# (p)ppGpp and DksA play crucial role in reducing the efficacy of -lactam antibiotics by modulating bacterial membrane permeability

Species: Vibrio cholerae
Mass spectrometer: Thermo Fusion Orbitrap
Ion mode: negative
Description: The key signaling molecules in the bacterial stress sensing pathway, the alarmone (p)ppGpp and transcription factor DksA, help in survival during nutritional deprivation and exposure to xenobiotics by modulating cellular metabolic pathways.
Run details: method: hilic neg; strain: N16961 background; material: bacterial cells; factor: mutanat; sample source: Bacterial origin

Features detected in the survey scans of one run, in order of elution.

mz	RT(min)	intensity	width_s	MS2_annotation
140.996	7.47	2.5e5	16
709.979	7.47	1.9e5	18
727.019	7.47	1.7e5	11
686.018	7.47	1.6e5	12
873.986	7.47	1.4e5	16
698.500	7.47	1.4e5	16
832.984	7.47	1.3e5	16
778.993	7.47	1.2e5	25
860.996	7.47	1.2e5	19
838.044	7.47	1.2e5	12
865.030	7.47	1.2e5	18
772.995	7.47	1.1e5	18
973.030	7.47	1.1e5	11
920.047	7.47	1.1e5	9
821.505	7.47	1.1e5	12
903.509	7.47	1.0e5	12
809.524	7.47	9.6e4	12
768.523	7.47	8.7e4	11
843.017	7.47	8.5e4	12
710.481	7.47	7.9e4	16
761.013	7.47	7.6e4	12
884.018	7.47	7.6e4	11
127.996	7.47	7.0e4	26
802.015	7.47	6.6e4	14
141.017	7.50	1.1e8	23
410.988	7.50	7.2e5	25
739.502	7.50	1.5e5	16
533.993	7.50	8.4e4	19
727.522	7.50	7.2e4	12
792.484	7.50	6.7e4	18
263.013	7.52	1.9e6	26
403.000	7.52	9.4e5	7
485.003	7.52	8.8e5	7
567.006	7.52	8.4e5	7
320.997	7.52	7.6e5	7
99.006	7.52	6.7e5	30
649.010	7.52	6.1e5	7
181.009	7.52	5.7e5	28
116.972	7.52	4.1e5	27
731.013	7.52	3.3e5	5
672.971	7.52	1.6e5	7
141.038	7.52	1.5e5	11
754.974	7.52	1.5e5	7
614.986	7.52	1.2e5	25
470.988	7.52	1.2e5	7
813.017	7.52	1.2e5	7
524.996	7.52	1.2e5	7
836.977	7.52	1.2e5	7
552.991	7.52	1.1e5	7
664.985	7.52	1.0e5	9
918.980	7.52	8.8e4	7
746.988	7.52	8.4e4	5
828.991	7.52	6.6e4	11
360.990	7.55	2.3e5	7
328.984	7.55	2.1e5	28
590.968	7.55	1.8e5	9
442.993	7.55	1.6e5	7
508.965	7.55	1.4e5	7
388.984	7.55	1.3e5	5
238.994	7.55	1.2e5	11
278.987	7.55	1.1e5	11
426.962	7.55	7.0e4	11
306.982	7.55	6.5e4	9
246.981	7.58	2.2e5	9
262.955	7.64	7.4e4	28
389.291	7.94	7.0e4	253	C21H41O6-
96.970	8.26	2.0e5	847	H2O4P-
145.098	8.53	5.4e5	12
133.014	8.53	1.1e5	126	Malic acid, C4H6O5 [M-H]-
173.104	8.62	2.8e5	12	C6H14N4O2 [M-H]-
122.025	9.27	6.8e4	145
121.029	9.76	6.2e4	117
121.029	11.04	6.5e4	101
122.025	11.48	7.4e4	161
116.972	12.51	6.4e4	27
121.029	12.95	6.4e4	474
116.972	13.19	6.4e4	97
122.025	13.22	7.0e4	82
201.026	14.25	1.0e5	517
122.025	14.81	7.6e4	255
217.003	18.00	1.3e5	579
89.024	18.92	6.3e4	494
122.025	19.24	7.1e4	108
265.148	19.39	6.3e4	9
297.153	19.42	3.2e5	9	C16H25O3S-
311.169	19.45	1.0e6	7	C17H27O3S-
325.184	19.48	8.6e5	9	C18H29O3S-
339.200	19.48	1.9e5	9
279.233	19.48	1.2e5	9	C18H31O2-
255.233	19.51	1.1e6	11
281.249	19.51	2.2e5	11	C18H33O2-
283.264	19.54	1.0e6	12
166.984	19.54	1.5e5	678
227.005	19.60	1.1e5	645
114.980	20.33	6.3e4	92
135.921	21.60	6.4e4	50
135.921	21.72	6.2e4	53
197.808	22.02	8.0e4	71
